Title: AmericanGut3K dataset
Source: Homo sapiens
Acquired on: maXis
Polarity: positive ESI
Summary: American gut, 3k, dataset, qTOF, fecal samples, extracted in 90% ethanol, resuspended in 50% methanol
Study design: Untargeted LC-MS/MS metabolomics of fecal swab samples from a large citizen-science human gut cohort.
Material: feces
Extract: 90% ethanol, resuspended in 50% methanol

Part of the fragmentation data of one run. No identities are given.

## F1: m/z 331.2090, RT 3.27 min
strong (>30%): 331.2094
medium (5-30%): 93.0702 180.9884 206.0847 329.1931
weak (<5%): 149.0168 183.0880 190.9662 229.0954 240.9161

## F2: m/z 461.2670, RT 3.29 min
strong (>30%): 89.0597 133.0858 166.0901 177.1126
medium (5-30%): 144.0782 188.1026 199.1245 210.1172 221.1383 254.1414

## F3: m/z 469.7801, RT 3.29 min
strong (>30%): 89.0597 133.0869 144.0766 166.0905 177.1142 188.1053 210.1181 221.1385 461.2659 461.7674

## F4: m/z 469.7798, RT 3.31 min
strong (>30%): 89.0591 133.0878 144.0779 177.1119 188.1051 210.1200 458.7941 461.2632 461.7645
medium (5-30%): 199.1261

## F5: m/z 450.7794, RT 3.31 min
strong (>30%): 87.0460 89.0590 133.0849 155.1006 177.1096 221.1377
medium (5-30%): 124.0819 131.0692 146.0928 199.1253

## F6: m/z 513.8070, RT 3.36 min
strong (>30%): 89.0603 133.0875 177.1138 188.1055 210.1226 221.1396 254.1432 505.2952 513.8088
medium (5-30%): 276.1583

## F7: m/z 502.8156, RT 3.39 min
strong (>30%): 89.0602 133.0869 177.1133 188.1047 210.1172 221.1380
medium (5-30%): 166.0887 232.1280 265.1635 501.2682

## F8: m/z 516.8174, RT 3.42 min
strong (>30%): 89.0601 133.0855 177.1145
medium (5-30%): 87.0465 102.0689 124.0803 155.0989 199.1246 210.1175 221.1453

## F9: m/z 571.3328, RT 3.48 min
strong (>30%): 89.0602 133.0852 177.1140
medium (5-30%): 166.0920 188.1057 210.1186 221.1403 232.1297 254.1437 569.3609

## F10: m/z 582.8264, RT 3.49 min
strong (>30%): 582.8259
medium (5-30%): 89.0587 133.0854 177.1123 188.1036 210.1175 232.1330 571.3320 579.8506 580.3423

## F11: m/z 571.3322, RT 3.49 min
strong (>30%): 89.0610 133.0861 144.0784 166.0910 177.1123 188.1046 232.1326
medium (5-30%): 178.1151 199.1275 569.3084

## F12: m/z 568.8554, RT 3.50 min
strong (>30%): 89.0585 133.0851 177.1113 567.2979
medium (5-30%): 102.0678 113.0640 188.1064 232.1312 239.1480 243.1496

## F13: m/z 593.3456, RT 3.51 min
strong (>30%): 89.0595 133.0857 166.0907 177.1113
medium (5-30%): 117.0935 144.0778 210.1176 221.1390 232.1272 254.1415

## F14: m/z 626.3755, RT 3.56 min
strong (>30%): 89.0591 133.0854 177.1129 623.0300 624.0390
medium (5-30%): 131.0702 221.1367 615.3572 623.8690 624.3733

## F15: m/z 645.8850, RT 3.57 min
strong (>30%): 89.0613 133.0859 177.1135 643.4130 645.8856
medium (5-30%): 144.0772 276.1569 634.8899 637.3689 637.8882

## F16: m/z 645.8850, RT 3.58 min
strong (>30%): 89.0604 133.0854 177.1138 637.3772 645.8878
medium (5-30%): 188.1002 635.4037 637.8795 643.4037 643.9061

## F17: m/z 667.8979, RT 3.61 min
strong (>30%): 89.0584 133.0844 659.3927 667.8978
medium (5-30%): 221.1373 265.1669 656.9005 659.8773 665.4416 665.9147

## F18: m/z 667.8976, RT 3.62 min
strong (>30%): 89.0610 133.0871 177.1136 199.1252 221.1396 667.9016
medium (5-30%): 87.0430 166.0941 210.1171 265.1612

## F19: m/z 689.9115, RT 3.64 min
strong (>30%): 89.0608 133.0872 177.1130 221.1406 678.9328 687.4301 689.9116
medium (5-30%): 124.0820 144.0788 687.9376

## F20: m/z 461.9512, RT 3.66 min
strong (>30%): 89.0594 133.0848 177.1129
medium (5-30%): 80.0553 87.0455 102.0683 124.0799 146.0934 155.0995 221.1385

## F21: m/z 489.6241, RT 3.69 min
strong (>30%): 89.0597 133.0877 166.0894 177.1122
medium (5-30%): 188.1078 210.1180 232.1318 309.1901 319.1416 431.2308

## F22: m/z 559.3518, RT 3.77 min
strong (>30%): 215.1285
medium (5-30%): 133.0867 216.1339 259.1540 303.1785 523.3114 541.3227 557.3017 557.6464 559.3549

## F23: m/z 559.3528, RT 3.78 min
strong (>30%): 215.1279 557.3119
medium (5-30%): 89.0600 133.0851 177.1119 216.1329 259.1527 541.3200 557.6432 559.3610

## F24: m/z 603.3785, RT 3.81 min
strong (>30%): 215.1273
medium (5-30%): 89.0602 133.0873 216.1317 259.1560 303.1844 567.3408 585.3472 586.3502 603.3793

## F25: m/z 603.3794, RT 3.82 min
strong (>30%): 215.1288
medium (5-30%): 133.0887 197.1176 216.1306 259.1548 347.2086 567.3373 585.3469 586.3505 603.3819

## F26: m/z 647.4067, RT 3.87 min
strong (>30%): 215.1284
medium (5-30%): 89.0596 216.1311 259.1533 303.1838 611.3649 629.3774 630.3732 644.0023 647.4071

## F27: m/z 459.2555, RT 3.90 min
strong (>30%): 459.2589
medium (5-30%): 114.0652 147.0834 171.0372 177.1123 272.1472
weak (<5%): 102.0700 187.0880 295.0406 383.2811

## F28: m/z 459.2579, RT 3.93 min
strong (>30%): 459.2546
medium (5-30%): 115.0694 133.0856 337.2192 436.0019
weak (<5%): 175.9797 345.1436 375.0344 385.2631 435.0846

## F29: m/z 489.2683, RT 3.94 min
strong (>30%): 89.0590 177.1141 489.2679
medium (5-30%): 80.0553 102.0687 103.0405 133.0869 157.0840 175.1060 179.1026

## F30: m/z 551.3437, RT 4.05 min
strong (>30%): 199.1339
medium (5-30%): 89.0609 114.0702 115.0791 133.0856 135.0504 200.1365 201.1403 243.1663 548.3097

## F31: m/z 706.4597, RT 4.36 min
strong (>30%): 143.1078 706.4636
medium (5-30%): 89.0592 128.9874 133.0841 144.1087 215.0876 287.1807 643.8079 644.8274

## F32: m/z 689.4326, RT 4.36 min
strong (>30%): 143.1084
medium (5-30%): 89.0599 175.1159 177.1145 319.2166 386.0532 495.9659 531.2839 574.9841 689.4283

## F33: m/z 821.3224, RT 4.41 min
strong (>30%): 821.3228
medium (5-30%): 133.0829 237.0767 238.0777 239.0850 334.1677 429.2563 431.1309 781.0019 817.3596

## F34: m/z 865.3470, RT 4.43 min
strong (>30%): 865.3539
medium (5-30%): 89.0591 120.0886 193.0482 329.7008 377.7014 482.9124 638.6260 685.7325 862.3851

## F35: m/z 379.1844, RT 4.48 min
strong (>30%): 117.0685 161.1358 177.1265 183.1198 195.1107 255.2366 259.1345 298.9243 319.1523 321.1664

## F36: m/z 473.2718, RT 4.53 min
strong (>30%): 473.2737
medium (5-30%): 82.0746 87.0464 191.0555 253.1602 254.9857 395.1075 413.2179 428.0140 471.1700

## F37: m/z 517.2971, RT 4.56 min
strong (>30%): 517.2982
medium (5-30%): 102.0646 124.0882 128.0593 143.0776 156.0955 191.7732 348.9218 514.3130
weak (<5%): 89.0612

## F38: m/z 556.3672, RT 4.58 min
strong (>30%): 169.1232
medium (5-30%): 89.0609 133.0883 170.1275 211.0650 216.1360 330.2054 358.0058 539.3407 556.3708

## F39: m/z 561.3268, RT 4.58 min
strong (>30%): 561.3254
medium (5-30%): 89.0618 117.0910 124.0832 133.0823
weak (<5%): 97.1033 155.1083 221.1266 245.0519 276.6916

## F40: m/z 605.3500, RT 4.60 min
strong (>30%): 605.3510
medium (5-30%): 89.0597 133.0862 177.1194 183.1357 221.1404 439.2803 603.2979 603.3306
weak (<5%): 171.1325

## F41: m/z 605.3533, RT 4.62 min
strong (>30%): 605.3513
medium (5-30%): 85.0666 89.0503 102.0764 121.0645 153.0008 169.0990 177.1097 527.2443 585.1539

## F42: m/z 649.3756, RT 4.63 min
strong (>30%): 649.3754
medium (5-30%): 80.0533 89.0608 102.0674 133.0856 419.2184 459.2888 507.2913
weak (<5%): 124.0849 291.8505

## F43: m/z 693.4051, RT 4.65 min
strong (>30%): 693.4022
medium (5-30%): 95.0843 124.0801 141.0009 167.1047 363.2057 371.1717 551.3068 625.4742 691.3780

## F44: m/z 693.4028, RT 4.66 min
strong (>30%): 693.4012
medium (5-30%): 133.0891 184.1003 231.1469 253.1034 285.8469 383.1691 457.2029 606.9778 657.8738

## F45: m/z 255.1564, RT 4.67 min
strong (>30%): 133.0869 135.1138 177.1313 182.0733 195.1025 198.1201 199.0395 210.9003 233.1159

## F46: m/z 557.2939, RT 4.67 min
strong (>30%): 557.2932
medium (5-30%): 132.9857 171.1405 176.8895 221.1370 259.1743 261.9119 385.2242 551.6718 555.5264

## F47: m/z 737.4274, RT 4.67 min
strong (>30%): 737.4269
medium (5-30%): 133.0841 197.0508 239.2059 324.2797 473.1338 502.6118 573.0263 734.4370 735.3464

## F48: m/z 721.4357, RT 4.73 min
strong (>30%): 721.4362
medium (5-30%): 89.0614 90.9473 133.0869 291.1722 334.0062 346.2194 354.9680 718.4957 719.8908

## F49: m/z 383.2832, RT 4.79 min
strong (>30%): 171.1387
medium (5-30%): 172.1406 365.2552
weak (<5%): 133.0859 366.2582 381.1906

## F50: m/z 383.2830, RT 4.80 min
strong (>30%): 171.1384
medium (5-30%): 172.1414 365.2541
weak (<5%): 366.2583

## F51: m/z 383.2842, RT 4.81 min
strong (>30%): 171.1381
medium (5-30%): 172.1428 365.2539
weak (<5%): 89.0602 147.1195 343.1338 366.2533

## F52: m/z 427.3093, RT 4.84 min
strong (>30%): 171.1387
medium (5-30%): 172.1421 409.2797
weak (<5%): 89.0592 133.0852 410.2856

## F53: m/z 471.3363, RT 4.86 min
strong (>30%): 171.1384
medium (5-30%): 172.1415 453.3062
weak (<5%): 89.0602 133.0860 454.3106 471.3371

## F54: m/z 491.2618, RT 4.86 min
strong (>30%): 489.2673 491.2640
medium (5-30%): 445.2436
weak (<5%): 89.0605 143.0453 164.1307 220.1378 221.0976 297.2535 331.0808

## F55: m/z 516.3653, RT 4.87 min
strong (>30%): 171.1383
medium (5-30%): 172.1418 497.3327 514.3591
weak (<5%): 89.0596 133.0862 177.1131 498.3372

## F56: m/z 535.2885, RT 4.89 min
strong (>30%): 533.2927 535.2873
medium (5-30%): 171.1402 290.1595 532.3052
weak (<5%): 157.1000 419.2008 431.1080 457.2764 532.2654

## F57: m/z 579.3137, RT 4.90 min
strong (>30%): 577.3143 579.3131
medium (5-30%): 171.1361
weak (<5%): 101.0558 143.1042 206.9967 383.2028 387.2370 401.2806 401.6545

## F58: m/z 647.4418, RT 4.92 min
strong (>30%): 171.1384
medium (5-30%): 89.0606 133.0859 172.1426 629.4128 647.4415
weak (<5%): 177.1131 630.4146

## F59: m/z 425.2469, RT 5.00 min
strong (>30%): 171.1389 425.2446
medium (5-30%): 87.0433 89.0607 133.0880 172.1397 177.1167 188.1058 423.2014
weak (<5%): 80.0555

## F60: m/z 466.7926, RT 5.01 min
strong (>30%): 171.1388
medium (5-30%): 172.1419 177.1057 215.1682 380.1519 391.1458 407.2079 409.1608 466.7903
weak (<5%): 133.0839

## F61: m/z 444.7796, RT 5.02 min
strong (>30%): 171.1375
medium (5-30%): 89.0593 127.1126 172.1430 177.1096 196.0946 205.1574 334.1422 399.2367 401.0804

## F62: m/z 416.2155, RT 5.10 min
strong (>30%): 119.0854
medium (5-30%): 120.0887 135.0816
weak (<5%): 107.0858 129.0549 133.0659 416.2181

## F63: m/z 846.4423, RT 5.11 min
strong (>30%): 119.0856 415.2115 416.2164
medium (5-30%): 120.0894 129.0522 135.0802 281.1411 432.2399 433.2402 437.1965

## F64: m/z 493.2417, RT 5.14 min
strong (>30%): 493.2391
medium (5-30%): 149.1242 313.1796 374.2053 405.1597 421.1345 426.1416 427.1470 445.1486 448.1496

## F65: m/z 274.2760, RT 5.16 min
strong (>30%): 212.2016 274.2767
medium (5-30%): 88.0770 102.0919 176.0438 212.2386 238.0577 259.1753
weak (<5%): 184.2054

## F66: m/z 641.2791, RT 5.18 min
strong (>30%): 641.2803
medium (5-30%): 129.0672 141.0687 199.1496 263.1661 344.1363 521.2371 579.2843 581.2593 639.2963

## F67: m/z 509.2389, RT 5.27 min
strong (>30%): 509.2409
medium (5-30%): 114.0640 200.9327 225.2169 263.9932 389.1905 444.1504 449.2112 450.2260 469.1510

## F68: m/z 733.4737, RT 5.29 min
strong (>30%): 731.4502 733.4718
medium (5-30%): 89.0648 133.1005 171.1410 185.1470 272.9900 314.1819 611.3162 727.4223

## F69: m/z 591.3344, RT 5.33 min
strong (>30%): 591.3362
medium (5-30%): 89.0649 117.0095 118.0834 273.1861 510.3146 588.3903
weak (<5%): 187.1092 239.0477 384.7384

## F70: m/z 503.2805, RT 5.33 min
strong (>30%): 503.2820
medium (5-30%): 227.1989 435.1429 440.1570 458.1613
weak (<5%): 131.0862 225.0971 229.1614 305.9518 441.1550

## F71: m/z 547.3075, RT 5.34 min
strong (>30%): 547.3081
medium (5-30%): 545.3325
weak (<5%): 229.1958 289.2133 291.1831 351.2170 365.2419 419.1823 467.2951 499.3004

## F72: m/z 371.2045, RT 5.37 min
strong (>30%): 371.2056
weak (<5%): 95.0887 107.0651 138.1059 171.0120 178.0288 325.1879 327.2141 328.2086 369.1877

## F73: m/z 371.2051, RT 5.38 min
strong (>30%): 371.2048
weak (<5%): 84.9609 106.0743 116.9883 153.0926 155.0115 269.2119 310.1783 328.1967 352.3439

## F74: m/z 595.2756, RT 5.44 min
strong (>30%): 595.2786
medium (5-30%): 336.2429 415.2179 417.2231 421.2815 475.2309 513.3091 528.2256 535.2574 536.2558

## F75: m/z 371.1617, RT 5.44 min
strong (>30%): 371.1617
medium (5-30%): 83.0493 109.1007 119.0830 159.0111 203.1791 209.0653 217.1985 346.2063 347.1999

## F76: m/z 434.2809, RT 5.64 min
strong (>30%): 121.1031 177.1652 297.2076 357.2249
medium (5-30%): 81.0714 95.0843 107.0864 135.1218 237.1859 358.2297

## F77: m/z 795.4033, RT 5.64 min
strong (>30%): 177.1091 221.1405 265.1682 675.4664 693.5297 694.4802 715.5367 792.9759 793.3820 793.4880

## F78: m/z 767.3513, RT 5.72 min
strong (>30%): 767.3513
medium (5-30%): 89.0582 169.1029 527.2629 587.2785 589.3085 647.3005 688.5242 707.3248 708.3228

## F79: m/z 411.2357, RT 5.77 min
strong (>30%): 411.2372
medium (5-30%): 89.0583 124.1559 135.1169 273.1407 291.1960 293.2052 320.7659 351.2197 380.2299

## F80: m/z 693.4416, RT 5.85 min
strong (>30%): 693.4434
medium (5-30%): 315.2318 515.2978 578.3051 615.3531 633.3270 634.3351 637.3376 641.9209 690.4523

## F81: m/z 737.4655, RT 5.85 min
strong (>30%): 737.4697
medium (5-30%): 89.0602 117.0657 213.1813 254.2045 675.3430 679.3370 734.4725 734.5422 735.4832

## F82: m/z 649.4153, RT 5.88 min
strong (>30%): 649.4152
medium (5-30%): 89.0589 213.1857 598.9141 600.3776 600.8925 601.3794 645.4207 646.4099 647.4333

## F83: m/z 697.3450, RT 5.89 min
strong (>30%): 695.3571 697.3444
medium (5-30%): 173.1293 455.2785 515.2944 577.3045 635.3505 636.3300 637.3269 638.3249

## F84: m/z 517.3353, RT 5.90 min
strong (>30%): 468.3026 468.8054 514.3431 517.3333
medium (5-30%): 215.1823 321.2416 441.2872 443.2688 469.3021 515.3613

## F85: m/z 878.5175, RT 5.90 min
strong (>30%): 781.5267 782.5357
medium (5-30%): 783.5258 803.5826
weak (<5%): 117.0894 641.3372 763.5216 778.6072 875.0305 875.5355

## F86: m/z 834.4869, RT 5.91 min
strong (>30%): 737.4999 738.5062
medium (5-30%): 199.1703 719.4877 739.5102
weak (<5%): 171.1167 279.2130 531.2979 760.3859 830.9850

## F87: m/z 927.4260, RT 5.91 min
strong (>30%): 825.5636 826.5632 827.5634 867.3980 925.4316 927.4219
medium (5-30%): 89.0600 807.5408 808.5400 847.6041

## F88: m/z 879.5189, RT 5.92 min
strong (>30%): 781.5283 782.5341
medium (5-30%): 89.0590 781.4290 783.5396 877.4542
weak (<5%): 133.0870 199.1776 755.8054 803.6013

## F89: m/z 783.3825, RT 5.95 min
strong (>30%): 780.3953 781.3964 783.3802
medium (5-30%): 89.0612 171.1408 601.3271 603.3130 721.3729 723.3654 779.4172

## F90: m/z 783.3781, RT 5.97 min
strong (>30%): 781.3976 783.3859
medium (5-30%): 199.1488 661.3568 663.3419 721.3781 723.3620 724.3556 732.4700 779.3885

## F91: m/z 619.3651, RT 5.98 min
strong (>30%): 245.9376 331.9530 477.9883 540.0067 558.0211 619.3646
medium (5-30%): 274.9347 290.9271 393.9711 413.9771

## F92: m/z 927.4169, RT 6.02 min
strong (>30%): 925.4364 927.4190
medium (5-30%): 305.2273 365.2496 567.2909 627.3297 848.6213 867.3995 868.3998 923.4825

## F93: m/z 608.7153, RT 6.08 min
strong (>30%): 89.0598 121.0645 133.0868 177.1119 188.1040 210.1166 608.7108
medium (5-30%): 166.0920 227.2011 291.2298

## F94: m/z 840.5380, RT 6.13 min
strong (>30%): 840.5383
weak (<5%): 133.0858 227.2011 228.2050 639.3578 836.5814 837.5026 838.0101 838.5067

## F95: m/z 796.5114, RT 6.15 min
strong (>30%): 796.5115
weak (<5%): 227.2018 228.2049 595.3315 792.5596 793.4791 793.9766

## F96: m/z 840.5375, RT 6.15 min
strong (>30%): 840.5383
weak (<5%): 133.0869 227.2011 228.2036 639.3541 836.5906 837.5046

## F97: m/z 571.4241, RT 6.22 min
strong (>30%): 227.2011
medium (5-30%): 228.2044 553.3954 571.4238
weak (<5%): 89.0601 133.0865 554.3964

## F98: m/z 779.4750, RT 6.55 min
strong (>30%): 779.4768
medium (5-30%): 227.2057 325.2719 776.4891 777.4885
weak (<5%): 228.2088 285.2238 775.5176 777.5454 777.9651

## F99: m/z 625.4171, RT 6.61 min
strong (>30%): 227.2016 622.0292
medium (5-30%): 228.2072 243.9414 331.9557 540.0089 623.0323
weak (<5%): 247.9317 288.9301 477.9870

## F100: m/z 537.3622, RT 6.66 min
strong (>30%): 227.2009
medium (5-30%): 133.0852 228.2055 255.2320 534.3271
weak (<5%): 89.0580 256.2387 307.2676 534.8411 535.3295

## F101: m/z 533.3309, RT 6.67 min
strong (>30%): 227.2005 255.2326 533.3322
medium (5-30%): 89.0625 133.0842 256.2334 530.3083 531.3068 531.3813
weak (<5%): 530.8572

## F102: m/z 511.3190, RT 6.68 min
strong (>30%): 227.2018 255.2315 511.3190
medium (5-30%): 89.0599 133.0849 177.1089 211.2080 228.2028 256.2389 509.3056

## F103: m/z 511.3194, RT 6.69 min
strong (>30%): 227.2016 255.2326 511.3192
medium (5-30%): 133.0869 228.2053 256.2367
weak (<5%): 95.0870 255.2011 465.3352 509.3062

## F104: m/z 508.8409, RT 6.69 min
strong (>30%): 227.2007 255.2335
medium (5-30%): 89.0600 177.1131 228.2047 256.2367 465.3482 507.2936
weak (<5%): 500.8326 508.8367

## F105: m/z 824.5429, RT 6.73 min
strong (>30%): 824.5422
weak (<5%): 255.2314 256.2356 595.3311 820.5918

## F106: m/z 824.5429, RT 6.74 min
strong (>30%): 824.5427
weak (<5%): 255.2328 256.2365 257.2368 595.3282 820.5954

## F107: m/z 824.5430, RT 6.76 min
strong (>30%): 824.5428
weak (<5%): 255.2337 256.2359 595.3285 820.5890

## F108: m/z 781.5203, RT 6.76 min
strong (>30%): 779.5137
medium (5-30%): 781.5199

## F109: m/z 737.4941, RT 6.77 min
strong (>30%): 735.4879
medium (5-30%): 737.4944

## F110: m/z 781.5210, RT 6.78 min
strong (>30%): 779.5135
medium (5-30%): 781.5211

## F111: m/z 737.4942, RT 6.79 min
strong (>30%): 735.4879
medium (5-30%): 737.4937

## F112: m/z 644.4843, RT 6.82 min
strong (>30%): 255.2325 642.4797
medium (5-30%): 256.2360 625.4528
weak (<5%): 89.0597 133.0863 419.2277 626.4547 644.4871

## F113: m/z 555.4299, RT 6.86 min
strong (>30%): 255.2328
medium (5-30%): 256.2355 537.4010 538.4033 555.4312
weak (<5%): 89.0598 133.0863 257.2401

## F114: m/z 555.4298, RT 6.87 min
strong (>30%): 255.2326
medium (5-30%): 256.2354 537.4012 555.4302
weak (<5%): 89.0598 133.0866 538.4041

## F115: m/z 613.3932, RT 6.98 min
strong (>30%): 613.3909
medium (5-30%): 610.3658 611.3778
weak (<5%): 121.1012 221.1380 227.2009 429.3011 490.3281 549.3396 550.3453

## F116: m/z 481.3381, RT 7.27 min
strong (>30%): 283.2648
medium (5-30%): 89.0598 133.0869 177.1112 284.2678
weak (<5%): 87.0460 155.1019 167.1089 221.1356 441.2664

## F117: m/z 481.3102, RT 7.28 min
strong (>30%): 283.2641 481.3086
medium (5-30%): 87.0453 89.0600 133.0852 177.1117 284.2644
weak (<5%): 131.0695 221.1388 285.2690

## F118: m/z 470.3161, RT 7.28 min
strong (>30%): 283.2630
medium (5-30%): 89.0581 133.0860 284.2688
weak (<5%): 81.0686 95.0841 188.1059 239.2390 351.7047 421.2361
